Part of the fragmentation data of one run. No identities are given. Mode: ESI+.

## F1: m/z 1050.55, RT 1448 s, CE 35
mz;I
1050.34;100.0
594.17;24.0
432.07;19.7
595.17;7.9
1033.37;4.7
1032.31;4.6
433.07;4.3
888.19;3.9
918.24;3.8
919.38;2.9
414.11;2.5
889.28;2.0
726.23;1.2
756.15;1.2
558.13;1.1
1014.31;0.9
415.16;0.8
559.19;0.7
576.27;0.7
546.06;0.6

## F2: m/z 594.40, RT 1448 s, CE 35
mz;I
594.19;100.0
576.11;3.5
577.25;0.9
414.00;0.5

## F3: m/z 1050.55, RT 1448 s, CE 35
mz;I
595.13;100.0
433.07;76.8
594.11;61.2
432.02;60.4
1033.24;32.0
889.29;25.2
919.29;21.9
1034.23;18.2
596.21;15.9
920.39;9.6
414.17;9.4
415.13;8.3
727.23;8.2
757.23;7.3
890.38;7.3
434.27;7.2
559.13;7.0
918.61;6.1
558.08;5.0
888.35;4.8
577.18;4.2
384.09;3.7

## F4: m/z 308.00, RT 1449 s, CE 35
mz;I
307.62;100.0
265.73;0.2
248.86;0.1
150.94;0.1
280.05;0.1
270.71;0.1
239.94;0.1
235.06;0.1
263.74;0.1
190.87;0.1
230.93;0.1
195.86;0.1
287.92;0.1

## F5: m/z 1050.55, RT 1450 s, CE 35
mz;I
1050.32;100.0
432.11;22.6
594.14;22.0
595.22;7.3
1032.27;6.4
1033.40;5.4
433.16;4.9
918.28;3.9
888.23;3.9
414.01;2.6
919.22;2.4
558.19;1.9
889.22;1.8
756.18;1.4
576.14;1.2
726.23;1.2
384.07;1.0
415.10;0.8
727.22;0.7
510.25;0.7
540.19;0.5
757.35;0.5

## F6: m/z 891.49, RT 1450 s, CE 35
mz;I
758.92;100.0
728.76;97.3
596.72;36.2
710.69;31.2
872.90;24.9
578.86;15.1
758.24;12.6
416.90;9.6
398.98;8.1
872.11;7.8
740.81;7.4
578.17;5.9
692.93;5.8
434.66;5.5
728.12;4.8
566.88;3.8
381.01;3.7
560.73;3.3
891.88;3.3
530.72;2.9
855.06;2.4

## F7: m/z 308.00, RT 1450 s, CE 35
mz;I
307.65;100.0
290.75;0.3
289.76;0.2
194.97;0.1
248.76;0.1
219.08;0.1
197.86;0.1
230.90;0.1
271.76;0.1
280.97;0.1
262.03;0.1
162.87;0.1
239.83;0.1
270.99;0.1
246.76;0.1
244.90;0.1
223.06;0.1
274.08;0.1

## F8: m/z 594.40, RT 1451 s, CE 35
mz;I
594.12;100.0
576.19;7.7
577.18;1.9
414.01;1.8
432.08;0.7

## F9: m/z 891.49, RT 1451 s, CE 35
mz;I
728.77;100.0
758.81;86.0
872.81;45.4
596.74;35.8
710.79;33.0
578.83;18.8
416.91;10.0
891.14;9.8
398.83;7.5
560.96;6.2
692.84;6.2
872.16;4.9
740.81;3.2
566.75;3.1
548.85;2.7
380.97;2.5
435.01;2.2

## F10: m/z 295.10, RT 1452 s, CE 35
mz;I
294.72;100.0
258.72;18.1
240.24;7.1
257.96;5.2
276.66;5.0
162.61;3.3
114.55;3.2
144.69;1.3
238.90;1.0

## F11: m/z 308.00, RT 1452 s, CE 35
mz;I
307.65;100.0
265.77;0.3
289.87;0.2
272.79;0.1
225.78;0.1
272.12;0.1
289.22;0.1
233.73;0.1
253.73;0.1
285.13;0.1
98.90;0.1
218.80;0.1
287.29;0.1
279.77;0.1
163.95;0.1
248.90;0.1
185.99;0.1
243.80;0.1
212.87;0.1

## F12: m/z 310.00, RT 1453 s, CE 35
mz;I
309.61;100.0
291.78;0.3
263.78;0.2
292.82;0.2
300.89;0.1
289.22;0.1
268.79;0.1
271.74;0.1
277.80;0.1
201.97;0.1
245.94;0.1
192.84;0.1
206.77;0.1
265.84;0.1
144.90;0.1
283.83;0.1
274.07;0.1
286.82;0.1

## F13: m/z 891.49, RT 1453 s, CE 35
mz;I
728.94;100.0
758.87;92.7
872.87;56.3
710.77;33.5
596.66;28.2
579.08;17.7
416.72;12.5
758.16;11.9
728.09;10.6
398.91;9.5
578.44;6.8
560.88;6.6
566.70;4.8
891.54;4.6
692.72;4.1
740.85;4.0
435.00;3.4
855.03;3.2
380.91;2.5

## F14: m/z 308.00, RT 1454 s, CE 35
mz;I
290.68;100.0
279.81;12.4
298.94;11.4
215.86;9.5
280.78;9.5
220.75;7.3
288.26;7.1
266.76;6.7
262.23;6.0
234.01;4.3
137.03;4.2
276.78;3.8
248.90;3.4
271.21;3.1
235.78;2.6
282.20;2.4

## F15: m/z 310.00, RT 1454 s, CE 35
mz;I
309.62;100.0
291.84;0.5
292.94;0.1
273.71;0.1
280.27;0.1
251.86;0.1
274.85;0.1
154.83;0.1
287.20;0.1
135.84;0.1
106.85;0.1
241.73;0.1
263.75;0.1
254.04;0.1
176.78;0.1

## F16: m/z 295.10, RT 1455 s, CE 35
mz;I
258.68;100.0
240.44;37.0
276.73;31.6
162.71;18.8
114.57;17.5
257.92;13.4
239.41;7.4
144.61;7.2
216.55;6.0

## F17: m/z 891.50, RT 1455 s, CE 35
mz;I
872.88;100.0
728.81;92.6
759.01;77.9
710.84;47.7
596.75;33.0
758.36;30.8
579.04;22.4
728.17;15.7
416.69;14.6
398.78;10.8
891.37;9.9
692.75;6.7
740.73;6.3
578.43;4.7
434.82;3.8
879.07;3.5
531.09;3.1
888.01;2.8
548.73;2.7
566.74;2.7
542.90;2.6
801.81;2.4

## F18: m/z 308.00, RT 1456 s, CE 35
mz;I
307.63;100.0
289.81;0.3
290.77;0.2
265.76;0.2
272.28;0.2
247.72;0.1
281.00;0.1
266.95;0.1
286.85;0.1
272.95;0.1
281.83;0.1
279.95;0.1
143.01;0.1

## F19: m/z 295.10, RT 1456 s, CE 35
mz;I
294.72;100.0
258.77;13.5
240.48;7.8
258.15;6.0
276.68;5.4
162.59;3.4
114.52;2.3
144.67;1.3
239.15;0.9

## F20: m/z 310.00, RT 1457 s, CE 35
mz;I
309.64;100.0
291.91;0.3
291.31;0.2
292.83;0.1
249.81;0.1
256.06;0.1
281.76;0.1
184.08;0.1
155.86;0.1
287.13;0.1
251.97;0.1
265.09;0.1
138.86;0.1
263.93;0.1
109.85;0.1
289.34;0.1
277.92;0.1
248.00;0.1
215.91;0.1
261.79;0.1
273.33;0.1
218.13;0.1

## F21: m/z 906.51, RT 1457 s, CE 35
mz;I
577.09;100.0
870.81;26.5
739.08;6.8
870.13;4.2
709.25;3.2

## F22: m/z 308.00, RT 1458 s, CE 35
mz;I
307.64;100.0
290.72;0.3
289.72;0.2
266.74;0.1
279.92;0.1
289.08;0.1
233.98;0.1
299.18;0.1
262.91;0.1
261.82;0.1
247.97;0.1
248.73;0.1
138.98;0.1
226.87;0.1
232.76;0.1
179.86;0.1
223.74;0.1

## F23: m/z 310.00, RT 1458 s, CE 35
mz;I
309.61;100.0
291.91;0.4
263.74;0.2
292.82;0.1
291.08;0.1
251.86;0.1
250.86;0.1
274.12;0.1
249.74;0.1
274.81;0.1
301.07;0.1
280.88;0.1
289.08;0.1
245.83;0.1
282.69;0.1
139.83;0.1
282.09;0.1
241.92;0.1

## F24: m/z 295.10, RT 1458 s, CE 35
mz;I
258.48;100.0
239.95;18.9
276.82;17.5
114.56;16.8
240.71;16.5
162.66;11.8
276.17;6.4
216.55;6.2
144.67;5.5

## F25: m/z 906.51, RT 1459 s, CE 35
mz;I
577.08;100.0
870.88;26.6
739.11;5.4
709.03;3.8
869.99;3.0

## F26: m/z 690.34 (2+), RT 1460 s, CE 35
mz;I
907.00;100.0
905.71;63.8
690.43;57.5
906.34;56.7
743.91;42.6
744.87;40.7
294.70;30.8
657.90;28.2
456.42;22.8
535.04;19.9
763.09;18.0
324.89;17.1
486.65;16.4
600.14;16.0
610.11;14.6
685.81;12.4
673.09;12.0
457.53;11.2
618.23;9.9
681.64;9.1
455.51;8.8
533.15;8.6

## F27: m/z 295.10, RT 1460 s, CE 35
mz;I
258.53;100.0
240.09;22.9
276.74;19.9
162.65;13.8
114.70;11.7
240.77;11.5
144.69;5.2
126.61;3.8
239.03;2.3

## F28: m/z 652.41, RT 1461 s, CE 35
mz;I
592.09;100.0
652.09;76.7
593.14;25.5
634.01;11.9
574.15;3.9
635.10;2.6

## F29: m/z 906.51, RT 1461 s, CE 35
mz;I
577.08;100.0
870.85;24.0
739.04;7.0
870.16;5.3
709.15;4.4
415.03;2.2

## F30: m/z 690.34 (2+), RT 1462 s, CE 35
mz;I
906.88;100.0
905.86;76.9
294.63;43.0
744.86;25.1
690.37;23.9
672.66;21.5
743.98;18.9
456.31;14.6
534.99;12.5
609.83;11.0
324.87;10.8
681.32;10.3
543.50;8.7
599.59;8.4
625.03;7.4
606.45;7.1
525.69;6.9
325.85;6.5
295.73;6.3
660.57;6.3
486.81;6.0
519.40;5.9

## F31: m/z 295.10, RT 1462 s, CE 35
mz;I
258.52;100.0
240.42;29.9
114.60;13.4
162.63;12.2
276.67;12.1
144.72;5.6
239.44;3.3

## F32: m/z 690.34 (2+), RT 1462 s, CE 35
mz;I
906.89;100.0
905.87;57.4
456.46;26.0
294.65;25.1
744.93;19.8
744.07;17.3
324.60;8.6
457.59;7.8
672.39;7.4
525.54;6.6
599.82;6.5
295.73;4.8
681.46;3.9
543.39;3.9
618.49;3.5
455.22;3.5
690.27;3.4
600.57;3.4
486.54;3.3
658.90;2.8
325.65;2.5
397.03;2.3

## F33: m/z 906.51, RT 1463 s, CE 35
mz;I
577.10;100.0
870.85;24.9
738.95;6.7
870.10;4.0
709.24;3.3
756.52;2.3

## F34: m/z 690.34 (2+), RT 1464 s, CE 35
mz;I
906.04;100.0
906.93;69.7
690.20;44.4
294.62;36.1
743.91;23.4
456.71;17.2
599.35;16.2
672.72;14.6
609.91;13.6
600.44;11.9
552.63;11.2
618.44;10.1
456.05;9.5
324.60;9.1
681.89;9.0
1219.39;8.6
624.86;8.5
744.87;7.5
657.77;7.3
463.04;7.2
763.35;6.0
526.04;5.5

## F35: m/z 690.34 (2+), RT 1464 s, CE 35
mz;I
906.90;100.0
905.87;43.0
456.46;26.9
294.71;21.3
744.85;19.6
743.80;13.3
324.60;7.8
457.47;7.0
455.60;4.9
618.34;4.7
672.45;4.3
600.43;4.2
681.45;4.2
525.59;3.9
397.16;3.4
295.73;3.1
533.78;3.0
599.63;2.8
619.59;2.7
486.39;2.4
543.50;2.3
615.57;2.3

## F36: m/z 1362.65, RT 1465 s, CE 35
mz;I
415.05;100.0
577.04;63.7
1164.89;54.0
1327.09;44.6
708.88;44.1
1326.37;39.0
870.89;37.0
1032.57;28.6
739.05;24.7
1033.20;21.3
1194.90;20.4
901.17;15.0
1002.62;10.2
1193.86;5.2
456.44;4.4
594.43;4.1
1132.64;3.4
1182.46;3.2
750.61;3.1
1050.26;3.1
780.87;2.9
1214.19;2.9

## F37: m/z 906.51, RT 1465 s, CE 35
mz;I
577.11;100.0
870.84;27.6
738.87;6.5
709.20;3.8
870.11;3.5

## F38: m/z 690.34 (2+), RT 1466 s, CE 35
mz;I
905.89;100.0
906.87;77.0
690.29;73.1
744.02;44.9
456.63;43.8
658.15;19.5
763.24;18.4
593.00;15.6
658.93;15.3
744.92;15.0
600.40;13.9
625.16;13.8
754.69;12.7
324.36;12.1
294.60;11.7
295.74;11.0
672.91;10.4
519.84;8.5
671.74;8.1
610.02;7.4
687.53;6.5
372.67;6.5

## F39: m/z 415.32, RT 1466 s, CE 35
mz;I
415.05;100.0
397.02;1.3
398.05;0.7

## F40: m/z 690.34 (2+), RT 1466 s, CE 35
mz;I
906.91;100.0
906.10;94.3
456.41;30.1
294.55;25.2
744.94;24.5
743.96;18.7
600.51;11.5
457.51;10.5
324.48;10.4
905.29;9.7
295.60;7.6
672.63;7.3
618.14;7.0
525.53;6.1
599.47;6.0
519.08;4.5
397.17;4.2
658.91;3.7
615.21;3.4
681.41;2.9
619.42;2.9
486.21;2.8

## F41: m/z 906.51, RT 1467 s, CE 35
mz;I
577.07;100.0
870.88;26.9
739.00;7.8
709.09;3.9
870.04;3.3
756.48;2.9

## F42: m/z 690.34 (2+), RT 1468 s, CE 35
mz;I
905.84;100.0
906.83;83.2
294.64;40.0
744.17;39.0
658.92;36.6
456.35;22.0
690.01;17.2
624.80;16.4
680.54;14.3
673.15;14.2
745.08;13.6
600.91;12.5
681.42;12.5
682.51;12.2
525.74;12.1
535.04;10.8
610.02;10.7
543.41;10.0
618.68;9.8
572.34;8.6
647.21;7.2
615.47;6.2

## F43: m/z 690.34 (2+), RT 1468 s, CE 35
mz;I
906.78;100.0
905.81;45.5
744.93;25.7
294.59;22.6
456.67;19.4
324.58;11.6
743.87;11.0
397.13;8.9
672.79;7.5
455.96;7.4
457.57;5.8
618.37;5.6
658.89;5.2
525.68;4.8
690.42;4.5
681.06;4.2
615.10;4.2
295.67;3.8
599.70;3.7
600.41;3.6
626.87;2.4
325.61;2.3

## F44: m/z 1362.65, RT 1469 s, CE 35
mz;I
415.08;100.0
577.03;69.8
1327.01;63.1
708.77;61.1
1165.04;43.3
1033.04;43.3
871.00;39.0
739.00;16.5
1195.06;14.4
1002.76;11.0
901.06;9.9
1194.42;9.2
1325.59;7.5
870.31;7.4
1032.12;6.3
1212.37;6.1
840.79;5.9
1326.28;5.3
1164.30;5.1
900.37;3.2
397.07;3.0
726.48;2.7

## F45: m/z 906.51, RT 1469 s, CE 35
mz;I
577.09;100.0
870.79;25.5
739.03;6.3
870.04;4.1
709.01;3.9
756.31;2.9
415.11;2.3

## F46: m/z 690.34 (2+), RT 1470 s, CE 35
mz;I
690.53;100.0
605.22;28.2
658.66;25.3
664.18;20.1
906.74;18.1
672.60;17.7
924.97;14.2
486.78;14.2
456.43;12.0
682.01;11.2
549.97;10.6
907.39;8.6
537.52;7.9
744.70;7.6
671.65;7.1
525.26;6.7
494.04;6.5
396.95;6.4
527.77;5.5
633.06;5.2
315.88;4.8
686.52;4.0

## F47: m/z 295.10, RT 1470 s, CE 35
mz;I
258.70;100.0
240.54;32.9
276.73;30.8
258.01;30.6
162.62;17.9
239.60;16.9
114.58;15.6
144.63;5.8

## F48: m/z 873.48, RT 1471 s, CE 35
mz;I
579.03;100.0
416.93;17.8
578.39;8.8
710.92;8.3
740.90;3.3
710.10;2.0

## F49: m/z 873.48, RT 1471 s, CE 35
mz;I
579.01;100.0
417.02;17.2
710.82;6.9
741.12;3.5

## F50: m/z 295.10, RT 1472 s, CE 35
mz;I
258.52;100.0
240.47;26.0
276.68;19.3
114.68;15.1
162.70;12.0
239.75;11.8
144.66;6.2

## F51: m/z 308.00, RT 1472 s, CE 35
mz;I
307.64;100.0
290.08;0.4
289.15;0.2
262.74;0.1
279.72;0.1
290.92;0.1
249.87;0.1
181.94;0.1
266.76;0.1
298.85;0.1
226.75;0.1
234.02;0.1
287.76;0.1
280.79;0.1
248.10;0.1
263.92;0.1
212.01;0.1
250.73;0.1

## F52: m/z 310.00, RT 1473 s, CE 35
mz;I
309.62;100.0
291.69;0.4
267.72;0.3
292.87;0.1
273.19;0.1
288.12;0.1
274.77;0.1
170.80;0.1
250.03;0.1
268.78;0.1
187.01;0.1
241.77;0.1
236.08;0.1
132.86;0.1
164.93;0.1
207.08;0.1
143.82;0.1
201.16;0.1
112.91;0.1

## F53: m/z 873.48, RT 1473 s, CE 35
mz;I
579.05;100.0
417.00;16.6
710.39;4.8
711.13;4.1
740.33;2.2

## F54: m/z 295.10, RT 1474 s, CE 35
mz;I
258.47;100.0
240.48;36.5
276.68;21.7
162.70;14.5
114.63;9.5
239.37;5.5
144.67;4.9

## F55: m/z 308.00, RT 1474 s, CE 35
mz;I
307.69;100.0

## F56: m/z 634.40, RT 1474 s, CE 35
mz;I
634.06;100.0
574.15;87.5
575.16;21.0
616.09;2.4

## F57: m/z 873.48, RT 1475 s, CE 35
mz;I
578.99;100.0
417.02;16.0
710.92;8.6
740.84;4.5

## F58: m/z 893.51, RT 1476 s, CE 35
mz;I
760.76;100.0
730.80;85.9
598.73;31.8
580.92;20.9
712.71;17.4
874.91;12.4
418.97;9.9
562.92;8.6
874.29;6.3
742.79;5.6
436.92;5.3
400.92;4.7
568.88;4.3
580.29;2.7
550.93;2.2
742.14;2.1

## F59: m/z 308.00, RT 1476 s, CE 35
mz;I
307.66;100.0
289.80;0.4
265.73;0.3
272.26;0.2
290.89;0.1
248.85;0.1
273.18;0.1
262.90;0.1
266.77;0.1
279.75;0.1
243.89;0.1
138.89;0.1
194.84;0.1
223.90;0.1
169.79;0.1
262.20;0.1
250.12;0.1
180.83;0.1
221.83;0.1

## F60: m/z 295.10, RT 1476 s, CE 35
mz;I
258.48;100.0
240.35;43.1
276.76;26.1
114.63;15.8
162.62;12.7
144.63;5.6
238.95;3.3
236.90;2.1

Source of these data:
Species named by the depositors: Solanum lycopersicum
Instrument: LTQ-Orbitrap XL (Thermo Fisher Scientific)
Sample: organism: Solanum lycopersicum; dev stage: stage 3 fruit; ecotype: Micro-Tom
Dataset: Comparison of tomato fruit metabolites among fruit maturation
